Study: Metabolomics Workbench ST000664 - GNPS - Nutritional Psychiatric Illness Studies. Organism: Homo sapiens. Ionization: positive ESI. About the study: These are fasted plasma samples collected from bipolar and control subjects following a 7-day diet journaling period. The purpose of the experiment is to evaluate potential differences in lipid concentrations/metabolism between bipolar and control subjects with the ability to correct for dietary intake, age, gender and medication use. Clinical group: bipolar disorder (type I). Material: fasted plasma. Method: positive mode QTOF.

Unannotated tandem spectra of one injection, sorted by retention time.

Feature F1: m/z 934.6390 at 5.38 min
934.6353/1.00, 917.6250/0.01, 861.5561/0.02, 805.5275/0.01, 805.4844/0.07,
787.4954/0.01, 787.4664/0.01, 749.4300/0.18, 740.5411/0.01, 731.4203/0.07,
693.3628/0.13, 675.3567/0.06, 639.4272/0.02, 637.2992/0.10, 619.2879/0.03,
583.3622/0.02, 581.2401/0.06, 563.2256/0.03, 527.3025/0.11, 471.2389/0.07,
415.1778/0.06, 219.1748/0.01

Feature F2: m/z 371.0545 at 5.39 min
371.0586/1.00, 361.7569/0.28, 353.0408/0.12, 329.0079/0.20, 311.0011/0.06,
268.9479/0.04, 263.2540/0.15, 262.2537/0.17, 243.1337/0.04, 240.0289/0.04,
222.0183/0.03, 195.0373/0.81, 184.8498/0.05, 162.9459/0.32, 159.0218/0.04,
136.9327/0.07, 118.9199/0.05, 116.9680/0.40, 86.0989/0.04, 59.0645/0.13

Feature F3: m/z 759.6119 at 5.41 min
701.5590/1.00, 184.0739/0.33

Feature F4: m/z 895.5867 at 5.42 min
895.5842/0.14, 701.5580/1.00, 184.0736/0.19

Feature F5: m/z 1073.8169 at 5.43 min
1073.8135/0.38, 723.5438/1.00, 664.4685/0.19, 540.4776/0.05

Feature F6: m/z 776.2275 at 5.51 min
776.2338/1.00, 741.2183/0.05, 741.1860/0.10, 723.5536/0.02, 717.4445/0.05,
519.1461/0.07, 503.1119/0.19, 445.1207/0.23, 429.0880/0.19, 415.0395/0.04,
371.1045/0.34, 359.0290/0.03, 355.0704/0.47, 341.0192/0.16, 299.0621/0.02,
297.0833/0.06, 281.0502/0.18, 267.0035/0.06, 223.0663/0.05, 185.0781/0.02,
184.0735/0.11

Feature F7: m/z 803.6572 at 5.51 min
803.6662/1.00, 796.5223/0.01, 785.5970/0.03, 744.4727/0.02, 744.4456/0.02,
704.5302/0.04, 620.4552/0.01, 429.3744/0.03, 185.0747/0.02, 184.0738/0.32

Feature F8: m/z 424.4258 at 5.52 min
424.4233/0.64, 364.7553/0.04, 364.2572/0.22, 364.2014/0.07, 355.2506/0.10,
239.1499/0.08, 149.0220/0.06, 59.0630/1.00

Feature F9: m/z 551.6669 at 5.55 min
551.6630/0.56, 469.3643/1.00, 59.0638/0.19

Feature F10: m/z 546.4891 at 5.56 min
546.4886/0.75, 529.4307/0.06, 528.4828/0.06, 511.4332/0.07, 449.3871/0.10,
139.0058/0.05, 100.1136/1.00, 83.0876/0.07

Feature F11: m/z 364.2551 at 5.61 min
364.2594/1.00, 355.2542/0.27, 355.2448/0.11, 240.0333/0.13, 222.0174/0.14,
184.0782/0.08, 170.1304/0.06, 162.9469/0.37, 118.9207/0.09, 104.1056/0.05

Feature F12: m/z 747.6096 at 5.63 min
747.6020/0.67, 689.5551/1.00, 184.0735/0.45

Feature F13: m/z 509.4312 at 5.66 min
509.4249/1.00, 492.3025/0.09, 491.4651/0.05, 474.3673/0.05, 474.3320/0.07,
451.3771/0.27, 448.9890/0.09, 409.3300/0.06, 391.3176/0.08, 390.9788/0.05,
321.2396/0.06, 315.1661/0.26, 293.2139/0.07, 279.1923/0.07, 265.1808/0.05,
215.1459/0.03, 195.0341/0.05, 177.0886/0.04, 165.1002/0.06, 151.0786/0.15,
141.1651/0.06, 59.0627/0.41

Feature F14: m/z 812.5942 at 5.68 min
812.5901/0.26, 754.5377/1.00, 184.0734/0.13

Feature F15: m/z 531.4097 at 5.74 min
471.3511/0.28, 426.9850/0.27, 345.1983/0.48, 295.1302/0.22, 253.0891/0.83,
195.0366/1.00, 105.0021/0.80, 59.0708/0.20, 59.0607/0.95

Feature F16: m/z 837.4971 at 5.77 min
837.4921/1.00, 820.5456/0.05, 802.5268/0.04, 779.5224/0.08, 752.5231/0.68,
730.5496/0.03, 693.4594/0.09, 693.4333/0.05, 654.5894/0.03, 652.5388/0.18,
579.5384/0.03, 577.5217/0.32, 569.4636/0.05

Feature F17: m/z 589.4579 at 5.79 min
589.4591/1.00, 572.4330/0.20, 554.4266/0.07, 485.0678/0.02, 429.3694/0.08,
427.0171/0.05, 395.0698/0.22, 259.1608/0.01, 201.0442/0.11, 59.0621/0.15

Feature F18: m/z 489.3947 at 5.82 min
489.3877/1.00, 431.3686/0.04, 429.3711/0.89, 373.3051/0.04, 364.3600/0.10,
331.2595/0.08, 317.2432/0.08, 237.0842/0.10, 233.1533/0.05, 195.0332/0.14,
191.1431/0.07, 177.0902/0.16, 165.0902/0.10, 149.0927/0.08, 137.1023/0.06,
131.0853/0.08, 59.0617/0.08

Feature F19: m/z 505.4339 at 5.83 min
487.3973/1.00, 463.3804/0.78, 445.3720/0.48, 445.3515/0.19, 427.3702/0.56,
403.3546/0.09, 209.0714/0.13, 167.0672/0.44, 165.0920/0.23, 59.0628/0.72

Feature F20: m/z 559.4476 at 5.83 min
559.4461/1.00, 463.9680/0.10, 59.0627/0.41

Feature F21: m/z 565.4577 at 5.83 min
565.4581/0.31, 489.4013/0.13, 429.3727/0.06, 371.0523/1.00, 353.0358/0.06,
329.0056/0.13, 195.0363/0.30, 59.0622/0.05

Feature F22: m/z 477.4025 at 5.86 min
477.4007/1.00, 352.3574/0.07, 282.0607/0.06, 207.0338/0.03, 147.0637/0.02,
59.0652/0.21

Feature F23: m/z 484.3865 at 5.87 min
484.3890/1.00, 467.3492/0.10, 118.0465/0.05, 117.0389/0.25

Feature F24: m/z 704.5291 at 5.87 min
702.3138/0.05, 686.5690/0.10, 185.0765/0.40, 184.0735/1.00, 125.0003/0.06

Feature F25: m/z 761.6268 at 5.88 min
761.6289/0.13, 703.5748/1.00, 184.0737/0.30

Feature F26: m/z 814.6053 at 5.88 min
814.6052/0.19, 756.5529/1.00, 184.0743/0.14

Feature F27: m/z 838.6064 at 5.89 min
838.6070/0.13, 780.5532/1.00, 184.0738/0.13

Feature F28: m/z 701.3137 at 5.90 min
683.5397/0.29, 184.0739/1.00

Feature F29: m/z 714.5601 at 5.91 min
714.5572/0.22, 704.5668/0.05, 703.5707/1.00, 666.4802/0.44, 573.4873/0.06,
542.4918/0.24, 502.4919/0.05, 184.0738/0.42

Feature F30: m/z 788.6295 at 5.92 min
788.6254/1.00, 780.5515/0.01, 770.6188/0.01, 730.5354/0.15, 647.4937/0.01,
603.5275/0.03, 184.0730/0.25
